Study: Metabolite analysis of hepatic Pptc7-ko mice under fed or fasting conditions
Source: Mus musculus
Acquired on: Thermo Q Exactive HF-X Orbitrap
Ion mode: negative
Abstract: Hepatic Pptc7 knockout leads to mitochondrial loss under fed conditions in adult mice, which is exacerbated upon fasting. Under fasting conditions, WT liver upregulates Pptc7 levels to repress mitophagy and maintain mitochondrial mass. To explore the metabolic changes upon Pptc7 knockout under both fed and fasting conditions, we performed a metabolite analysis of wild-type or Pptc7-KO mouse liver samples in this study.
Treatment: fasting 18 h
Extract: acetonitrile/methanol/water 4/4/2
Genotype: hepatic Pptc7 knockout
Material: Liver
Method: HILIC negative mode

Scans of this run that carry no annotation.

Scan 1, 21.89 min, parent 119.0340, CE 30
TOP [above 50% of base peak] at m/z 80.9376 / 81.1145 / 94.0290 / 108.8890.

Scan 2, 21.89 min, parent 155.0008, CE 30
TOP [above 50% of base peak] at m/z 59.0127.
LOW [below 4%] at m/z 58.9834.

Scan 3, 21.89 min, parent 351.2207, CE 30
TOP [above 50% of base peak] at m/z 255.2326.
HIGH [15-50%] at m/z 116.9275 / 274.8806 / 292.8918.
MID [4-15%] at m/z 228.1257 / 269.2120 / 314.8732 / 332.8452.
LOW [below 4%] at m/z 113.0941 / 117.9272 / 279.2332 / 322.3628.

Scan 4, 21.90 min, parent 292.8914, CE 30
TOP [above 50% of base peak] at m/z 274.8807.
HIGH [15-50%] at m/z 232.9243 / 292.8913.

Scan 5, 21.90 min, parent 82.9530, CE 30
TOP [above 50% of base peak] at m/z 82.9531.
MID [4-15%] at m/z 66.9581.

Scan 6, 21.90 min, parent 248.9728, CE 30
TOP [above 50% of base peak] at m/z 248.9730.
MID [4-15%] at m/z 154.9729.
LOW [below 4%] at m/z 112.9846.

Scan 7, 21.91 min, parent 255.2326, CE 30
TOP [above 50% of base peak] at m/z 255.2330.
LOW [below 4%] at m/z 154.9465 / 172.9572.

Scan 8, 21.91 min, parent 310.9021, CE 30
TOP [above 50% of base peak] at m/z 274.8808 / 292.8914.

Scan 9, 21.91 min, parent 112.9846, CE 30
TOP [above 50% of base peak] at m/z 68.9947.
MID [4-15%] at m/z 112.9846.
LOW [below 4%] at m/z 66.9844 / 85.8787.

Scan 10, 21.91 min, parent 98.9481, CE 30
TOP [above 50% of base peak] at m/z 98.9481.
LOW [below 4%] at m/z 59.0127 / 78.9647 / 82.9532.

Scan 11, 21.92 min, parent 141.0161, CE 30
TOP [above 50% of base peak] at m/z 59.0127 / 141.0197.
HIGH [15-50%] at m/z 131.4890.
MID [4-15%] at m/z 63.7549 / 74.9920 / 77.5272 / 84.4568 / 110.5603.

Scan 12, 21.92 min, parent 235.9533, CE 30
TOP [above 50% of base peak] at m/z 61.9872.
LOW [below 4%] at m/z 217.9090.

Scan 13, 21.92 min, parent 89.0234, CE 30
TOP [above 50% of base peak] at m/z 89.0233.
LOW [below 4%] at m/z 56.1372 / 59.5992 / 71.0127 / 87.0077 / 87.2518.

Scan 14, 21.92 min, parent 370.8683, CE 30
TOP [above 50% of base peak] at m/z 370.8684.
MID [4-15%] at m/z 352.8576.
LOW [below 4%] at m/z 274.8802 / 292.8921.

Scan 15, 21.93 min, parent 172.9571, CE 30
TOP [above 50% of base peak] at m/z 154.9465.
MID [4-15%] at m/z 172.9572.

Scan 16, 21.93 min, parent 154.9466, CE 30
TOP [above 50% of base peak] at m/z 59.0127.
MID [4-15%] at m/z 154.9465.

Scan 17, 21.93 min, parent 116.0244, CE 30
TOP [above 50% of base peak] at m/z 116.0245.
MID [4-15%] at m/z 89.0135.
LOW [below 4%] at m/z 65.0134 / 88.9022 / 99.9248.

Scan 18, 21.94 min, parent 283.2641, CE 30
TOP [above 50% of base peak] at m/z 283.2640.
LOW [below 4%] at m/z 282.9533.

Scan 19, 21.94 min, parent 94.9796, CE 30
TOP [above 50% of base peak] at m/z 76.9689.
HIGH [15-50%] at m/z 94.9796.

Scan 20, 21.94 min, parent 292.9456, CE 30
TOP [above 50% of base peak] at m/z 274.8807.
HIGH [15-50%] at m/z 232.9243.

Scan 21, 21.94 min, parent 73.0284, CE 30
TOP [above 50% of base peak] at m/z 73.0284.
LOW [below 4%] at m/z 72.9877 / 72.9922 / 73.0683.

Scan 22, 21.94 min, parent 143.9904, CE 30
TOP [above 50% of base peak] at m/z 61.9872.
HIGH [15-50%] at m/z 114.0586 / 121.1009.

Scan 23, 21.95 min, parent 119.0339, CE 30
TOP [above 50% of base peak] at m/z 65.0337 / 71.0102 / 79.9563 / 93.9264.

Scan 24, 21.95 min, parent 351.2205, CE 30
TOP [above 50% of base peak] at m/z 255.2328.
HIGH [15-50%] at m/z 116.9275 / 274.8805 / 292.8913.
MID [4-15%] at m/z 269.2122 / 269.2487 / 314.8730 / 332.8447.
LOW [below 4%] at m/z 220.2021 / 333.1559 / 336.9537.

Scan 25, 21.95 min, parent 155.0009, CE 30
TOP [above 50% of base peak] at m/z 59.0127.

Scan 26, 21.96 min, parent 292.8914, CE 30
TOP [above 50% of base peak] at m/z 274.8808.
HIGH [15-50%] at m/z 232.9243 / 292.8914.

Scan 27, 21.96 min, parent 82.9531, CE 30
TOP [above 50% of base peak] at m/z 82.9531.
LOW [below 4%] at m/z 66.9581.

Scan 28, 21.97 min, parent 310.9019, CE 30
TOP [above 50% of base peak] at m/z 274.8809 / 292.8915.

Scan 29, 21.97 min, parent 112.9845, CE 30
TOP [above 50% of base peak] at m/z 68.9947.
MID [4-15%] at m/z 112.9845.
LOW [below 4%] at m/z 80.9941.

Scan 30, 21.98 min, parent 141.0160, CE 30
TOP [above 50% of base peak] at m/z 59.0127 / 141.0197.
MID [4-15%] at m/z 52.9000 / 71.0157 / 90.0892 / 134.0449.

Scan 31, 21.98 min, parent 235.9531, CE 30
TOP [above 50% of base peak] at m/z 61.9873.
LOW [below 4%] at m/z 217.9092.

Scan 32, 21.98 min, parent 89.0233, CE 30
TOP [above 50% of base peak] at m/z 89.0233.
LOW [below 4%] at m/z 55.9117 / 71.0127 / 87.0076.

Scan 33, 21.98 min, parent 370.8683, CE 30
TOP [above 50% of base peak] at m/z 370.8685.
HIGH [15-50%] at m/z 352.8578.
LOW [below 4%] at m/z 274.8807 / 292.8913.

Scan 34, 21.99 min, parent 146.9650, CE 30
TOP [above 50% of base peak] at m/z 61.9872.
MID [4-15%] at m/z 55.9423 / 56.4200 / 77.5105 / 81.0020 / 85.5509 / 95.7223 / 113.3672.

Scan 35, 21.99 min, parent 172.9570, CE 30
TOP [above 50% of base peak] at m/z 154.9465.
MID [4-15%] at m/z 172.9572.

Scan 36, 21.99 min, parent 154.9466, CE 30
TOP [above 50% of base peak] at m/z 59.0128.
MID [4-15%] at m/z 154.9465.

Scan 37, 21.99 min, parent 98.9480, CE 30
TOP [above 50% of base peak] at m/z 98.9480.
LOW [below 4%] at m/z 59.0127 / 78.9646 / 82.9530.

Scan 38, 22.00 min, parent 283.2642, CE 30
TOP [above 50% of base peak] at m/z 283.2640.
LOW [below 4%] at m/z 282.9557.

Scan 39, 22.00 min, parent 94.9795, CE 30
TOP [above 50% of base peak] at m/z 76.9689.
HIGH [15-50%] at m/z 94.9795.

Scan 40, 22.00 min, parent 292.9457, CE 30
TOP [above 50% of base peak] at m/z 274.8808.
HIGH [15-50%] at m/z 232.9244.

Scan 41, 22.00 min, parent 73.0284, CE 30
TOP [above 50% of base peak] at m/z 73.0284.
LOW [below 4%] at m/z 72.9876 / 72.9919 / 73.0682.

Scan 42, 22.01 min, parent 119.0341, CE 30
TOP [above 50% of base peak] at m/z 60.7265 / 79.9562 / 83.4964 / 90.5113 / 93.4522 / 116.1187.

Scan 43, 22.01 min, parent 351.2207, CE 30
TOP [above 50% of base peak] at m/z 255.2326.
HIGH [15-50%] at m/z 116.9275 / 274.8806 / 292.8912.
MID [4-15%] at m/z 269.2122 / 269.2486 / 314.8734 / 332.8445.
LOW [below 4%] at m/z 303.3326.

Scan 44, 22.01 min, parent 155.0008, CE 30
TOP [above 50% of base peak] at m/z 59.0127.

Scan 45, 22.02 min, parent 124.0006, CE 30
TOP [above 50% of base peak] at m/z 79.9563.

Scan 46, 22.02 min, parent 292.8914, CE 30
TOP [above 50% of base peak] at m/z 274.8809.
HIGH [15-50%] at m/z 232.9244 / 292.8914.

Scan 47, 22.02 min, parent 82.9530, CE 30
TOP [above 50% of base peak] at m/z 82.9531.
LOW [below 4%] at m/z 66.9581.

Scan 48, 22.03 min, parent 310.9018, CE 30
TOP [above 50% of base peak] at m/z 274.8807 / 292.8913.

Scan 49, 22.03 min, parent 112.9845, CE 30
TOP [above 50% of base peak] at m/z 68.9946.
MID [4-15%] at m/z 112.9846.

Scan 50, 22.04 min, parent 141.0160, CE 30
TOP [above 50% of base peak] at m/z 59.0127 / 141.0197.
MID [4-15%] at m/z 52.0334 / 130.0840.

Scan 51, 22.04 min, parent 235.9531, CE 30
TOP [above 50% of base peak] at m/z 61.9872.
LOW [below 4%] at m/z 217.9092.

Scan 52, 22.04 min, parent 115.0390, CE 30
TOP [above 50% of base peak] at m/z 89.0135 / 115.0391.
HIGH [15-50%] at m/z 71.0491 / 95.9657.

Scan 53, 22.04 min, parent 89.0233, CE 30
TOP [above 50% of base peak] at m/z 89.0234.
LOW [below 4%] at m/z 59.0378 / 62.9013 / 67.0416 / 71.0128 / 76.0584 / 87.0078.

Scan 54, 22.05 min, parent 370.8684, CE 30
TOP [above 50% of base peak] at m/z 370.8687.
HIGH [15-50%] at m/z 352.8580.
LOW [below 4%] at m/z 274.8804 / 292.8915.

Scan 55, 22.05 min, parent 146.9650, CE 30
TOP [above 50% of base peak] at m/z 61.9872.
MID [4-15%] at m/z 51.4612 / 64.2779 / 71.2366 / 81.7974 / 100.5804 / 110.6367.

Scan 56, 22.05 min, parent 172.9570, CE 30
TOP [above 50% of base peak] at m/z 154.9465.
MID [4-15%] at m/z 172.9572.

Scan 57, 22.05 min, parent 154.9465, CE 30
TOP [above 50% of base peak] at m/z 59.0128.
MID [4-15%] at m/z 154.9465.

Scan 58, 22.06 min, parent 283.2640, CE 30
TOP [above 50% of base peak] at m/z 283.2641.
LOW [below 4%] at m/z 282.9558 / 283.1104.

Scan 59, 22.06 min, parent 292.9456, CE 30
TOP [above 50% of base peak] at m/z 274.8807.
MID [4-15%] at m/z 232.9243.

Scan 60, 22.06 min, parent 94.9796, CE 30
TOP [above 50% of base peak] at m/z 76.9689.
HIGH [15-50%] at m/z 94.9795.
